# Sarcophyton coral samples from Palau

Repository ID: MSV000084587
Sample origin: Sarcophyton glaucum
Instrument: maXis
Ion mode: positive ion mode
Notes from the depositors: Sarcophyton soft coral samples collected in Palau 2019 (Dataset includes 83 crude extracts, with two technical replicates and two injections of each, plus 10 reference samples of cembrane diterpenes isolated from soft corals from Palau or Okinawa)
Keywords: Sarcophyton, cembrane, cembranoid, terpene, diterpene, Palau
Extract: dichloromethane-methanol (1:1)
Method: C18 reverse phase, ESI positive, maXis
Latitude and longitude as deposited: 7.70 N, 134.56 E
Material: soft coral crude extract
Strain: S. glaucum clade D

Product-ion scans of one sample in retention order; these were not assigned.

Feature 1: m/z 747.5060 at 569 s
184.0508, 30
185.0534, 3
186.0553, 1
196.0712, 1
237.2049, 1
311.2426, 2
353.2944, 1
359.2491, 1
428.3670, 2
429.3706, 1
493.2733, 8
494.2773, 2
495.2891, 14
496.2937, 4
497.2966, 1
603.5356, 1
744.5141, 1
744.5884, 4
745.4865, 2
745.5386, 2
745.5786, 2
747.5050, 100

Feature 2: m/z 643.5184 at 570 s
95.0513, 5
109.0692, 4
121.0708, 3
256.2464, 4
262.2370, 69
263.2402, 13
264.2528, 17
280.2484, 34
281.2510, 5
334.2996, 4
339.1818, 4
500.4788, 100
501.4816, 39
502.4927, 25
503.4954, 5
518.4893, 97
519.4933, 38
520.5031, 23
521.5084, 3
625.5062, 4
640.4459, 7
641.4377, 10

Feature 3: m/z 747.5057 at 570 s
104.0738, 2
184.0504, 100
185.0547, 10
196.0736, 5
353.2932, 4
355.1789, 3
397.3396, 2
428.3679, 13
429.3699, 3
491.2601, 5
493.2765, 5
495.2882, 6
496.2862, 2
497.3018, 6
603.5300, 5
604.5359, 2
611.5449, 3
744.4893, 3
744.5860, 6
745.4935, 6
745.5919, 6
747.5035, 93

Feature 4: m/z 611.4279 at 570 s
84.9930, 9
121.0714, 4
133.0724, 2
177.0691, 3
177.1421, 5
195.1526, 4
223.1308, 2
241.1411, 2
257.2278, 2
297.1914, 14
298.1937, 3
310.2087, 2
338.1747, 8
339.1791, 4
355.1778, 100
356.1808, 19
357.1875, 3
465.2925, 2
608.4296, 2
608.6704, 5
609.4261, 13
611.4293, 20

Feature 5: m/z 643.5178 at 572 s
95.0525, 4
126.0013, 4
256.2477, 5
262.2375, 70
263.2406, 13
264.2531, 15
280.2493, 34
281.2509, 6
334.2994, 5
337.1663, 5
339.1813, 5
500.4786, 100
501.4814, 42
502.4921, 24
503.4957, 6
518.4899, 97
519.4923, 36
520.5037, 26
521.5080, 6
625.5031, 5
640.4515, 5
641.4626, 10

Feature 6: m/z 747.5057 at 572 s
86.0617, 1
184.0507, 22
185.0544, 2
186.0537, 1
196.0730, 1
239.2219, 1
313.2646, 2
353.2937, 1
428.3690, 3
490.3470, 1
491.2581, 6
492.2642, 2
493.2743, 1
495.2896, 1
497.3042, 17
498.3094, 5
499.3138, 1
604.5334, 1
744.5831, 2
745.4913, 1
745.5854, 2
747.5045, 100

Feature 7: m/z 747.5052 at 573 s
184.0510, 8
185.0528, 1
239.2179, 1
313.2613, 2
314.2652, 1
428.3666, 1
475.3267, 1
491.2563, 7
492.2595, 2
493.2665, 1
497.3051, 16
498.3074, 5
499.3134, 1
744.5878, 1
745.5785, 1
747.5049, 100

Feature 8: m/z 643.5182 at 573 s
119.0557, 5
262.2372, 68
263.2409, 16
264.2522, 18
280.2490, 32
281.2515, 8
334.2979, 6
337.1671, 6
339.1831, 7
341.1983, 6
355.1772, 5
500.4786, 97
501.4821, 45
502.4925, 34
503.4956, 9
518.4903, 100
519.4936, 42
520.5051, 36
521.5087, 8
625.5044, 5
640.4576, 6
641.4338, 13

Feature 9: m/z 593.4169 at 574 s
133.0709, 2
135.0887, 1
147.0537, 1
147.0896, 1
161.0731, 1
163.0484, 1
171.0919, 1
177.0701, 1
189.0697, 1
211.1257, 1
317.1994, 1
337.1662, 8
338.1705, 2
339.1818, 6
340.1873, 1
341.1964, 4
355.1797, 4
356.1793, 2
590.4477, 1
591.4005, 2
591.4395, 2
593.4175, 100

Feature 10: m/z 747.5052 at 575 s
184.0505, 19
185.0542, 1
196.0717, 2
239.2215, 1
307.2126, 1
313.2610, 2
314.2631, 1
353.2942, 1
359.2478, 1
428.3664, 2
429.3731, 1
475.3224, 1
490.3506, 1
491.2555, 8
492.2615, 3
497.3053, 18
498.3094, 6
499.3078, 1
603.5361, 1
744.5923, 2
745.5780, 1
747.5047, 100

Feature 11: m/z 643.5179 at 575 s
95.0511, 5
97.0686, 5
119.0550, 4
126.0020, 4
256.2487, 5
262.2367, 72
263.2404, 14
264.2527, 23
280.2489, 35
281.2534, 8
339.1816, 11
500.4795, 98
501.4823, 39
502.4935, 39
503.4971, 11
518.4894, 100
519.4930, 38
520.5035, 41
521.5078, 10
625.5027, 4
641.4332, 9
641.4688, 12

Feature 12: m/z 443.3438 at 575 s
83.0484, 6
95.0513, 6
109.0707, 4
111.0863, 4
119.0550, 4
121.0710, 4
123.0856, 3
131.0574, 3
135.0836, 4
137.0304, 8
139.0486, 24
146.0766, 3
149.1048, 8
151.0497, 6
165.0322, 4
175.0867, 3
179.0491, 3
179.0816, 4
179.1214, 4
185.1096, 5
385.3369, 4
443.3431, 100

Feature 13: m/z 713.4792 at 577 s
97.0676, 2
168.0458, 4
184.0504, 100
185.0574, 4
234.1676, 2
248.1864, 2
330.2675, 11
331.2712, 4
336.3162, 6
337.3186, 1
349.1881, 4
352.3078, 2
353.1606, 2
355.1775, 56
356.1832, 11
357.1861, 1
428.3615, 2
573.4883, 1
710.4872, 2
710.6298, 2
711.5104, 5
713.4811, 9

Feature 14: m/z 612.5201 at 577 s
84.9925, 10
97.0665, 3
144.0750, 4
177.1429, 7
195.1520, 7
257.2316, 4
297.1916, 27
298.1957, 5
327.1781, 4
338.1720, 12
339.1793, 4
341.1966, 5
353.1620, 4
353.1965, 3
355.1731, 10
357.1924, 9
357.2729, 3
359.2114, 4
609.4405, 24
610.4438, 17
610.5057, 7
612.5199, 100

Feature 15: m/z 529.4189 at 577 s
91.0198, 1
109.0342, 1
121.0711, 1
147.0929, 2
151.0477, 2
159.0909, 2
175.1264, 3
199.1260, 1
211.1264, 2
230.1187, 1
270.2113, 5
271.1506, 3
272.2418, 1
276.2534, 2
429.3258, 2
443.3367, 2
483.3769, 2
526.3395, 2
526.3890, 29
526.5788, 1
527.4016, 78
529.4177, 100

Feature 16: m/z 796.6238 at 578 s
104.0744, 5
124.9711, 1
132.0729, 2
184.0509, 100
185.0538, 7
186.0556, 1
793.5808, 1
794.5966, 1

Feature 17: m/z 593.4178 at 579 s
121.0717, 2
151.0877, 2
159.0864, 2
171.0943, 2
173.1114, 2
185.1052, 1
187.1232, 1
197.1116, 2
310.2967, 3
325.2022, 2
336.3156, 2
337.1672, 8
338.1689, 2
339.1830, 21
340.1868, 5
341.1997, 7
355.1800, 4
497.2844, 2
525.3984, 2
590.4605, 5
591.4254, 9
593.4173, 100

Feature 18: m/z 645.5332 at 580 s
95.0513, 6
256.2471, 7
262.2374, 55
263.2397, 11
264.2530, 80
265.2559, 15
280.2490, 51
281.2523, 10
334.3012, 6
343.2123, 12
500.4787, 88
501.4814, 30
502.4944, 100
503.4975, 35
504.4985, 6
518.4907, 80
519.4938, 30
520.5052, 95
521.5079, 34
522.5142, 8
643.4416, 10
643.4882, 8

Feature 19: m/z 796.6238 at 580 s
104.0743, 6
124.9709, 2
132.0729, 2
184.0506, 100
185.0539, 9
186.0561, 2
793.5991, 1
794.5992, 1

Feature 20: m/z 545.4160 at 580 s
133.0719, 5
135.0517, 6
173.0711, 3
185.1085, 4
203.0840, 9
217.1011, 10
288.2520, 8
289.2585, 7
345.1917, 12
359.2083, 4
443.3039, 4
445.3195, 5
457.3219, 53
458.3274, 15
483.3459, 6
484.3419, 4
527.4014, 6
528.4047, 5
529.4043, 4
542.4246, 6
543.3967, 44
545.4147, 100

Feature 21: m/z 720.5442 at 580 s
86.0614, 1
104.0745, 21
109.0693, 1
121.0777, 2
132.0728, 8
156.0786, 2
161.0739, 2
178.0823, 2
184.0507, 52
185.0524, 7
279.1027, 1
326.2614, 2
336.3156, 2
339.1813, 1
359.2845, 1
468.3649, 2
521.5118, 2
581.4161, 2
717.5192, 6
717.5710, 7
718.5638, 9
720.5436, 100

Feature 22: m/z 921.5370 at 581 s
565.2002, 4
583.2064, 3
583.2531, 3
584.2200, 2
593.1968, 5
594.1948, 3
625.2208, 100
626.2229, 40
627.2194, 41
628.2236, 11
629.2186, 3
642.2249, 8
643.2315, 35
644.2346, 21
645.2329, 15
646.2359, 5
903.5309, 9
904.5312, 9
905.5240, 7
918.6036, 3
919.6353, 4
921.5319, 12

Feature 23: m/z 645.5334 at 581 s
95.0511, 5
256.2480, 6
262.2369, 41
263.2404, 10
264.2524, 81
265.2556, 18
280.2488, 47
281.2515, 7
343.2160, 7
500.4786, 59
501.4830, 19
502.4947, 100
503.4980, 46
504.5032, 6
518.4902, 65
519.4957, 20
520.5060, 99
521.5094, 40
522.5176, 10
627.5235, 6
643.4424, 6
643.4831, 11

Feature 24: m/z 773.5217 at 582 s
184.0519, 5
223.0438, 3
239.2198, 1
281.0343, 2
284.9962, 3
299.0471, 6
313.2634, 2
341.0071, 1
355.0595, 14
356.0623, 4
359.0191, 4
360.0189, 2
371.0924, 4
372.0900, 2
429.0839, 3
497.3047, 15
498.3053, 4
517.2730, 5
518.2812, 2
771.5165, 1
771.5643, 3
773.5211, 100

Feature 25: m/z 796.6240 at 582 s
86.0606, 1
104.0749, 7
124.9694, 1
132.0741, 2
184.0508, 100
185.0543, 8
186.0561, 1
361.2647, 2
793.5950, 2

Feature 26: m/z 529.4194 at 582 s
79.0184, 1
93.0359, 1
107.0544, 2
111.0467, 1
131.0554, 2
135.0886, 2
147.0904, 1
185.1135, 2
270.2090, 2
273.1714, 2
276.2525, 2
301.2117, 2
317.1534, 1
389.2889, 1
425.2917, 5
426.2973, 3
431.3428, 2
509.3879, 1
511.4168, 2
526.3943, 8
527.4030, 55
529.4201, 100

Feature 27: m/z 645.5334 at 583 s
93.0366, 4
121.0721, 4
126.0010, 4
256.2490, 7
262.2370, 34
263.2394, 6
264.2529, 77
265.2560, 18
280.2483, 36
281.2520, 8
500.4798, 44
501.4824, 13
502.4948, 100
503.4985, 30
504.5003, 6
518.4899, 40
519.4935, 15
520.5060, 93
521.5092, 36
522.5142, 7
642.4814, 5
643.4892, 9

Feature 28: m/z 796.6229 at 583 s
104.0743, 8
124.9693, 1
132.0736, 3
184.0505, 100
185.0548, 8
186.0570, 1
361.2631, 4
793.5410, 1
793.5929, 2
794.5933, 1

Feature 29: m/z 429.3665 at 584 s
84.9947, 10
90.9423, 7
97.0331, 6
107.0506, 10
135.0507, 6
139.0484, 7
149.0719, 13
151.0462, 7
159.0874, 6
163.0509, 6
163.0879, 38
165.0663, 100
166.0694, 11
167.0440, 13
177.0700, 27
187.0843, 8
191.0866, 20
205.0974, 11
367.1824, 16
411.3531, 6
427.2937, 27
429.3694, 18

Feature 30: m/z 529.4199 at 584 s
90.9416, 1
95.0525, 1
109.0701, 2
133.0723, 2
141.0646, 1
145.0730, 2
149.0713, 2
161.1081, 2
173.0724, 1
175.0867, 1
247.0752, 1
270.2062, 2
274.2404, 2
276.2525, 2
389.2925, 2
425.2957, 2
433.2971, 1
443.3565, 2
483.3747, 1
526.3941, 12
527.4039, 54
529.4200, 100
